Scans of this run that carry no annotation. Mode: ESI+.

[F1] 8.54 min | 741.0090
above 40% of base peak | 175.1363; 117.0949; 737.4986; 389.2531; 447.2957; 233.1782; 157.1061; 738.4915
10-40% | 186.1262; 535.3093; 709.4413; 505.3362; 651.3956; 477.2706; 419.2273; 409.2734; 313.2033; 738.0015; 157.1277; 99.0852; 205.1110; 331.2128; 361.1860; 563.3806; 172.0949; 103.0435; 496.3345; 506.3421; 177.1187; 593.3516; 737.7962; 115.0811; 467.3102; 679.4524; 176.1404; 438.2913

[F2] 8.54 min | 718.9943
above 40% of base peak | 117.0952; 175.1375
10-40% | 607.3655; 233.1775; 99.0845; 103.0428; 665.4131; 433.2423; 157.1261; 375.2031; 491.2845; 447.2949; 389.2518; 115.0790; 549.3279; 715.4661; 108.0888; 244.1688; 186.1277; 313.2007; 157.1074; 87.0497; 692.9705; 505.3315; 177.1185; 371.2480; 692.4712; 716.4200; 161.0843; 59.0562; 331.2159; 621.4166; 215.1508; 197.1156

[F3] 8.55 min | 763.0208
above 40% of base peak | 759.5134; 760.0150
10-40% | 175.1354; 117.0952; 759.0094; 186.1279; 760.5173; 389.2518; 505.3345; 157.1086; 447.2955; 115.0804; 233.1761
below 10% | 103.0432; 215.1460; 579.3347; 157.1244; 255.1595; 99.0831; 521.2960; 753.4780; 760.7882; 563.3827; 108.0896; 463.2554; 405.2128; 638.3799; 331.2066; 637.3834; 191.0943; 695.4176; 347.1730; 133.0874; 313.2053; 131.0737; 760.1875

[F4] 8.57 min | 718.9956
above 40% of base peak | 117.0952; 175.1362
10-40% | 103.0426; 233.1772; 389.2523; 715.4808; 665.4117; 491.2865; 607.3663; 447.2968; 331.2120; 313.1996; 433.2433; 549.3260; 375.2011; 99.0859; 505.3266; 186.1266; 115.0807; 715.9844; 244.1695; 108.0916; 608.3611; 137.1095; 179.0987; 157.1059; 714.9815; 448.2989; 215.1491; 716.4683; 161.0853; 658.7766; 371.2479; 429.2811; 492.2864

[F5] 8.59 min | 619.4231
above 40% of base peak | 175.1369; 117.0944; 389.2538; 447.2989; 133.0891; 597.3455; 505.3401; 177.1151
10-40% | 481.2645; 563.3819; 539.3061; 115.0794; 99.0847; 157.1269; 331.2103; 233.1764; 617.3600; 186.1280; 87.0497; 611.3535; 255.1597; 313.2023; 371.2428

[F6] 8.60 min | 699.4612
above 40% of base peak | 699.4620
below 10% | 117.0948; 175.1362; 447.2600; 697.4258; 115.0798; 697.7599; 447.2923; 505.3077; 389.2153; 563.3418; 186.1272; 389.2564; 133.0899; 233.1774; 157.1265; 87.0478; 697.0877; 670.4560; 679.4208; 99.0854; 177.1165; 313.2019; 696.4737; 166.0952; 621.4019; 506.3125; 639.7574; 639.4291; 371.2373; 696.4315; 565.3510; 89.0645; 331.1762; 637.4006; 667.4198

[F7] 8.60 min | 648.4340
above 40% of base peak | 648.4283
10-40% | 612.9169; 612.4185; 645.7427; 645.4127; 645.0746; 117.0947; 447.2939
below 10% | 613.4240; 645.4651; 175.1373; 389.2502; 646.0764; 505.3427; 157.1266; 591.0633; 563.3715; 115.0795; 590.7253; 331.2083; 577.3616; 613.9257; 233.1749; 133.0878; 99.0838; 89.0643; 506.3474; 186.1279; 403.2292; 461.2802; 177.1157; 521.3252

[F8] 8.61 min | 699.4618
above 40% of base peak | 699.4604
below 10% | 117.0956; 389.2515; 447.2892; 175.1372; 447.2630; 233.1800; 670.9595; 563.3463; 389.2195; 186.1271; 621.3812; 157.1253; 133.0889; 679.4286; 505.3048; 697.4202; 697.0879; 115.0792; 313.2016; 670.4650; 99.0846; 697.7490; 331.2112; 157.1047; 144.0824; 108.0909; 87.0469; 117.0593; 671.4575; 371.2402; 89.0646; 291.1806; 537.3286; 696.4705; 331.1787

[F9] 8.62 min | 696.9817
above 40% of base peak | 117.0949; 175.1378; 389.2530; 233.1790; 447.2619; 670.4543; 389.2190; 505.3317; 157.1248; 670.9550; 694.4399; 679.4243; 186.1274; 99.0848
10-40% | 621.3878; 177.1152; 505.3074; 117.0583; 639.4225; 563.3440; 448.2628; 133.0902; 115.0815; 331.2133; 371.2393; 690.0950; 693.4508; 695.4507; 313.1991; 671.4545; 371.2129; 159.1411; 639.7441; 144.0829; 680.4235; 87.0465

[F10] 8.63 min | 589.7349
above 40% of base peak | 389.2509; 175.1380; 117.0957; 133.0891; 447.2919; 313.1978; 505.3331; 567.3394; 586.7139
10-40% | 99.0835; 157.1247; 563.3851; 331.2133; 371.2442; 233.1762; 177.1168; 411.2454; 382.2263; 587.0461; 509.2863; 587.5432; 186.1260; 506.3333; 556.3518; 451.2588; 157.1048; 519.2668

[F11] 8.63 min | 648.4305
above 40% of base peak | 648.4257; 645.4135; 645.0773
10-40% | 612.4147; 612.9172; 645.7474; 117.0929; 175.1368; 331.2096; 389.2548; 646.0798; 644.7499
below 10% | 133.0886; 613.4146; 177.1214; 313.2084; 157.1263; 621.4158; 591.0639; 505.3376; 115.0797; 606.3986; 461.2733; 646.4667; 563.3698; 446.2845; 157.1039; 403.2289; 371.2470; 447.2970; 490.3236; 467.3014; 496.3334; 627.3473; 564.3789

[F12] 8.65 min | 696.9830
above 40% of base peak | 117.0952; 175.1361; 233.1778; 389.2533
10-40% | 693.4707; 447.2553; 447.2926; 505.3008; 186.1272; 115.0789; 99.0852; 670.4540; 389.2215; 621.3840; 117.0574; 157.1245; 563.3488; 693.9728; 679.4259; 670.9545; 133.0887; 176.1386; 89.0645; 313.2015; 506.3336; 689.7542; 215.1416; 331.2082; 622.3917; 680.4313; 371.2108; 331.1752; 429.2863; 639.7563

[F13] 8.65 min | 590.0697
above 40% of base peak | 389.2511; 175.1362; 447.2963; 117.0946; 567.3337; 505.3354; 393.2139; 331.2139; 509.2924
10-40% | 498.3101; 313.1989; 563.3763; 115.0808; 587.0489; 429.2840; 144.0788; 87.0478; 177.1172; 448.2970; 451.2550; 587.3706; 394.2161; 371.2358; 353.2065; 469.2922; 133.0895; 469.7957

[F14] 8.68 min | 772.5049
above 40% of base peak | 772.5081
below 10% | 175.1370; 117.0954; 447.2932; 233.1783; 186.1275; 157.1255; 709.4291; 389.2524; 767.4830; 505.3347; 593.3564; 651.3893; 157.1071; 477.2670; 361.1845; 535.3123; 563.3787; 313.2007; 115.0796; 621.4161; 331.2120; 103.0426; 419.2277; 99.0838; 133.0913; 768.4867; 176.1403; 87.0490; 478.2718; 291.2221; 679.4614; 652.4005; 81.0349; 172.0952; 205.1089

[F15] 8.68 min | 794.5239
above 40% of base peak | 794.5219
below 10% | 117.0948; 175.1360; 389.2515; 186.1276; 157.1076; 753.4586; 233.1798; 157.1251; 521.2928; 505.3354; 695.4216; 563.3759; 637.3793; 791.5107; 405.2120; 447.2975; 791.8531; 99.0831; 463.2552; 347.1698; 103.0423; 115.0798; 579.3359; 792.1760; 81.0346; 754.4649; 371.2412; 331.2140; 87.0477; 696.4263; 165.0824; 792.5108; 215.1443; 291.2230; 621.4161

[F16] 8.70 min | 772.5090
above 40% of base peak | 772.5073
below 10% | 117.0948; 175.1372; 447.2945; 389.2506; 651.3942; 157.1261; 186.1277; 157.1082; 505.3335; 115.0802; 535.3109; 233.1800; 593.3502; 709.4359; 767.4763; 419.2254; 87.0479; 103.0434; 477.2649; 313.2028; 331.2111; 563.3718; 99.0846; 361.1871; 108.0891; 205.1112; 768.4780; 710.4367; 81.0355; 621.4157; 172.0921; 737.5086; 679.4654; 769.4926; 255.1620

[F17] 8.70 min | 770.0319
above 40% of base peak | 117.0948; 175.1372; 233.1768; 157.1245; 186.1272
10-40% | 767.4791; 709.4390; 651.3896; 447.2926; 563.3751; 389.2569; 477.2684; 103.0441; 419.2269; 99.0848; 87.0481; 593.3579; 535.3079; 115.0779; 505.3388; 331.2136; 313.2048; 766.5183; 205.1121; 429.2814; 652.3973; 361.1858; 768.4778; 147.0693; 291.2187; 710.4371; 594.3543; 621.4225; 767.0117; 747.4812; 303.1404

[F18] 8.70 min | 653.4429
above 40% of base peak | 117.0951; 175.1364; 133.0893; 650.4250; 115.0784; 89.0639; 157.1248; 579.3713; 177.1162; 447.2908; 650.0789; 595.3976; 595.7322; 563.3759
10-40% | 389.2476; 87.0476; 99.0852; 419.2620; 463.2881; 477.2990; 349.1889; 233.1794; 596.0749; 651.4314; 507.3127; 144.0809; 103.0441; 331.2138; 363.2013; 551.3334; 305.1628; 651.0816; 651.3931

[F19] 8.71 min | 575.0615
above 40% of base peak | 389.2487; 447.2908; 117.0955; 505.3325; 175.1353; 572.3791; 313.1917; 571.7074
10-40% | 407.2241; 534.3377; 523.3081; 87.0484; 429.2882; 255.1583; 563.3780; 572.0385; 418.2578; 103.0449; 573.4237; 233.1761; 448.2999; 331.2110; 360.2147; 349.1887; 465.2581; 99.0858

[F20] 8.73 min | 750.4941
above 40% of base peak | 750.4951
10-40% | 747.8168; 747.4869
below 10% | 748.1523; 117.0949; 175.1372; 748.4843; 389.2528; 433.2436; 447.2952; 505.3350; 607.3693; 665.4049; 233.1768; 157.1255; 186.1293; 723.4509; 549.3296; 103.0431; 563.3796; 491.2872; 157.1074; 748.8159; 375.1981; 679.4620; 313.2011; 87.0490; 621.4106; 255.1601; 724.4562; 161.0845; 371.2399; 666.4090; 99.0843; 115.0795; 133.0894

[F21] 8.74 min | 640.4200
above 40% of base peak | 640.4212
10-40% | 117.0945; 133.0891
below 10% | 447.2927; 505.3337; 175.1377; 389.2543; 637.4229; 638.3984; 313.2037; 621.4182; 331.2088; 637.7286; 144.0823; 638.7211; 563.3771; 638.0764; 115.0798; 103.0442; 637.9296; 99.0867; 426.2559; 233.1778; 371.2448; 177.1138; 166.0934; 361.2209; 405.2439; 89.0637; 433.2460; 535.3448; 637.6835

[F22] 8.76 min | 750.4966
above 40% of base peak | 750.4944
10-40% | 747.8253
below 10% | 747.4834; 117.0942; 748.1533; 175.1365; 447.2941; 748.4844; 157.1256; 549.3238; 607.3667; 233.1772; 723.4610; 186.1280; 433.2412; 375.2018; 665.4098; 389.2551; 491.2818; 157.1107; 99.0857; 505.3356; 313.2009; 215.1470; 563.3800; 103.0426; 434.2453; 331.2111; 666.4181; 721.4933; 115.0792; 732.8105; 608.3683; 621.4172; 724.4492; 137.1129

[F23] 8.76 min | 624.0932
above 40% of base peak | 621.4141; 117.0953; 175.1366; 133.0892; 389.2519; 622.0278; 447.2938; 521.3261; 99.0838
10-40% | 505.3358; 313.1993; 621.0787; 563.3736; 620.7283; 331.2094; 491.3116; 393.2095; 157.1279; 611.3626; 377.2134; 390.2580; 233.1758; 549.3615

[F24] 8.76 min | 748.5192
above 40% of base peak | 745.1851; 745.5146; 117.0954; 744.8499; 175.1367; 745.8476
10-40% | 233.1774; 505.3359; 723.4607; 157.1261; 186.1275; 389.2549; 447.2928; 433.2411; 157.1080; 99.0840; 549.3273; 746.1794; 665.4156; 607.3689; 103.0452; 491.2748; 313.2056; 563.3729; 745.0047; 331.2145; 215.1508; 375.2043; 115.0807; 371.2440; 81.0368; 108.0913; 746.7888; 89.0643; 679.4503; 688.7916

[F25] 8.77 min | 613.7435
above 40% of base peak | 610.7333; 611.0690; 611.4029
10-40% | 611.7355; 117.0949; 612.0715; 389.2525; 505.3374
below 10% | 175.1364; 447.2963; 407.1893; 505.3060; 133.0890; 87.0483; 103.0427

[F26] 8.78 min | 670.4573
above 40% of base peak | 670.4574
below 10% | 117.0949; 447.2950; 389.2525; 505.3358; 175.1369; 563.3791; 621.4189; 331.2125; 313.2016; 157.1069; 233.1771; 186.1285; 564.3820; 667.7323; 99.0855; 115.0789; 448.2993; 157.1263; 429.2826; 610.0673; 668.0732; 371.2416; 87.0485; 255.1570; 503.3180; 668.7631; 561.3619; 622.4211; 506.3378; 133.0892; 177.1178; 215.1526; 332.2156; 206.1415

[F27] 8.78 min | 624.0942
above 40% of base peak | 117.0947; 175.1374; 621.4163; 447.2945; 389.2505; 622.0312; 133.0909; 313.2019; 429.2843; 611.3662
10-40% | 331.2127; 553.3181; 89.0647; 505.3351; 563.3763; 549.3505; 495.2823; 99.0836; 462.2821; 621.0693; 620.7313; 115.0782; 437.2336; 144.0818; 433.2722; 506.3414; 233.1811

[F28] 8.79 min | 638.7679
above 40% of base peak | 117.0948; 447.2960; 175.1367; 389.2509; 505.3412; 87.0488
10-40% | 635.4059; 233.1786; 313.1989; 621.4165; 133.0909; 99.0838; 157.1246; 115.0792; 597.3432; 539.3087; 89.0635; 635.7503; 371.2451; 563.3781; 255.1635; 429.2870; 506.3364; 448.2973; 481.2659; 177.1160; 186.1274

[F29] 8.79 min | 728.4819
above 40% of base peak | 728.4818
below 10% | 175.1368; 389.2519; 117.0956; 447.2918; 447.2552; 505.3029; 99.0847; 505.3278; 679.4263; 233.1778; 389.2195; 563.3369; 186.1269; 703.7969; 331.2105; 115.0787; 621.3806; 117.0604; 563.3713; 157.1083; 699.4766; 704.1302; 157.1244; 703.4641; 699.9884; 680.4344; 215.1478; 313.1992; 175.1015; 448.2617; 506.3086; 564.3472; 133.0900; 371.2450; 448.2996

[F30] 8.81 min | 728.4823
above 40% of base peak | 728.4807
below 10% | 117.0954; 175.1370; 389.2519; 703.7960; 621.3864; 505.2990; 447.2577; 186.1268; 233.1760; 505.3272; 563.3455; 699.4787; 447.2941; 115.0795; 157.1248; 313.1997; 679.4274; 389.2177; 331.2100; 117.0577; 99.0845; 371.2415; 699.9832; 703.4543; 215.1492; 157.1104; 133.0899; 81.0355; 177.1191; 108.0900; 176.1376; 704.1265; 622.3860; 331.1825; 700.4781

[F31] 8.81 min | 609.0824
above 40% of base peak | 389.2545; 447.2924; 117.0954; 175.1360; 505.3361; 133.0892; 606.0649
10-40% | 606.4007; 313.1993; 157.1091; 563.3823; 605.7238; 509.2890; 87.0486; 567.3352; 99.0850; 393.2162; 556.3531; 371.2387; 233.1757; 331.2124; 382.2303; 115.0794; 429.2790; 177.1182; 606.7262; 469.2829; 186.1289; 448.2940

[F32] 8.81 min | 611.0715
above 40% of base peak | 611.0693
10-40% | 117.0953; 505.3361
below 10% | 389.2560; 447.2949; 175.1376; 609.3680; 609.0316; 563.3767; 133.0899; 469.2886; 498.3114; 393.2106; 567.3354; 331.2119; 440.2675; 313.2010; 255.1618; 608.0513; 387.2422; 506.3354; 371.2415; 527.3257; 448.2937; 608.3768; 99.0849; 115.0808; 87.0477; 157.1272; 411.2445

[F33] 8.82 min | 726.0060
above 40% of base peak | 117.0949; 175.1361; 447.2961; 389.2521; 722.4979; 157.1066; 621.3904; 157.1273; 563.3500; 505.3344; 505.3015; 699.4796
10-40% | 99.0848; 233.1776; 447.2561; 115.0794; 389.2177; 186.1253; 679.4234; 117.0580; 704.1245; 703.4598; 680.4337; 331.2147; 703.7894; 622.3879; 313.1992; 699.9784; 133.0896; 704.4651; 101.0998; 175.1023; 87.0469; 723.7960; 723.4698; 81.0352

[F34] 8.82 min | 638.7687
above 40% of base peak | 117.0949; 389.2523; 635.4152; 505.3360; 447.2942; 635.7401; 635.0729
10-40% | 313.2032; 636.0764; 133.0904; 87.0475; 175.1377; 563.3768; 331.2038; 255.1609; 481.2618; 115.0789; 621.3980; 597.3508; 371.2439; 89.0641; 564.3760; 636.4080; 397.2355; 484.2941

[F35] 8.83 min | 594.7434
above 40% of base peak | 389.2526; 117.0949; 447.2927; 175.1361; 505.3354; 313.2032; 563.3721
10-40% | 581.3477; 591.3777; 591.7261; 331.2109; 363.1668; 429.2781; 99.0840; 523.3029; 133.0895; 349.1826; 233.1805; 506.3531; 465.2621; 592.3825; 157.1268; 407.2242; 419.2648; 448.2981; 177.1146; 87.0466; 380.2477; 255.1617; 144.0808; 534.3397; 592.1305; 592.0547

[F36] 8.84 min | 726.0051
above 40% of base peak | 117.0959; 175.1366; 722.4911; 447.2883; 722.9962; 447.2596; 389.2481
10-40% | 699.4768; 505.3330; 117.0593; 157.1257; 505.3031; 233.1778; 621.3962; 679.4264; 703.8019; 186.1250; 313.1986; 99.0851; 699.9779; 723.4674; 563.3442; 157.1103; 723.1325; 389.2206; 563.3766; 87.0488; 133.0907; 331.2113; 704.1249; 115.0781; 177.1163; 108.0893; 680.4258; 506.3383; 704.4634

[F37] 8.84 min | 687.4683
above 40% of base peak | 117.0953; 175.1362; 133.0892; 177.1153
10-40% | 684.4388; 629.7565; 685.4565; 166.0934; 157.1257; 629.4174; 144.0828; 447.2936; 684.7752; 684.9540; 405.2519; 99.0848; 505.3332; 349.1842; 621.4202; 507.3137; 89.0633; 684.1034; 393.2130; 681.4329; 579.3715; 683.4224; 255.1647; 563.3781; 87.0490; 115.0812; 685.2086; 523.3099; 537.3275

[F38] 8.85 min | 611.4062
above 40% of base peak | 611.4039
10-40% | 389.2540; 447.2932; 117.0957; 505.3286; 393.2126; 563.3763; 175.1368; 411.2479
below 10% | 567.3374; 133.0892; 609.0385; 313.2010; 609.3667; 331.2117; 469.2966; 448.3016; 157.1115; 186.1281; 451.2505; 608.3830; 177.1187; 498.3115; 585.3764; 556.3483; 371.2452; 509.2939; 233.1781; 99.0847; 445.2823

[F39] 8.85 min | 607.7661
above 40% of base peak | 117.0953; 447.2937; 605.3886; 605.7281; 505.3383; 389.2555; 175.1359; 606.0591
10-40% | 567.3380; 87.0488; 393.2145; 451.2461; 133.0889; 313.1993; 563.3762; 371.2411; 331.2112; 177.1157; 157.1256; 144.0824; 411.2516; 509.2942; 498.3062; 527.3349; 564.3764; 448.3021; 469.2971; 390.2585

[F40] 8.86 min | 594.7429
above 40% of base peak | 389.2509; 117.0950; 447.2923; 505.3334; 563.3746; 175.1373
10-40% | 349.1873; 581.3525; 331.2101; 313.1996; 465.2668; 371.2454; 233.1775; 448.2949; 506.3432; 99.0849; 476.2972; 523.3155; 157.1259; 133.0903; 592.3810; 157.1051; 564.3740; 103.0434; 591.3832; 87.0492; 582.3536; 445.2812

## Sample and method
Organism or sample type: Mus musculus
Instrument: impact
Health: Chagas disease (infected)
Latitude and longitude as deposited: 32.84 N, 117.26 W
Infection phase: post
Extract: 50% methanol
Treatment: Trypanosoma cruzi infection (CL+Luc)
Material: feces
Method: LC-MS C18 positive ESI, maXis Impact
Time: day 24 post-infection
MassIVE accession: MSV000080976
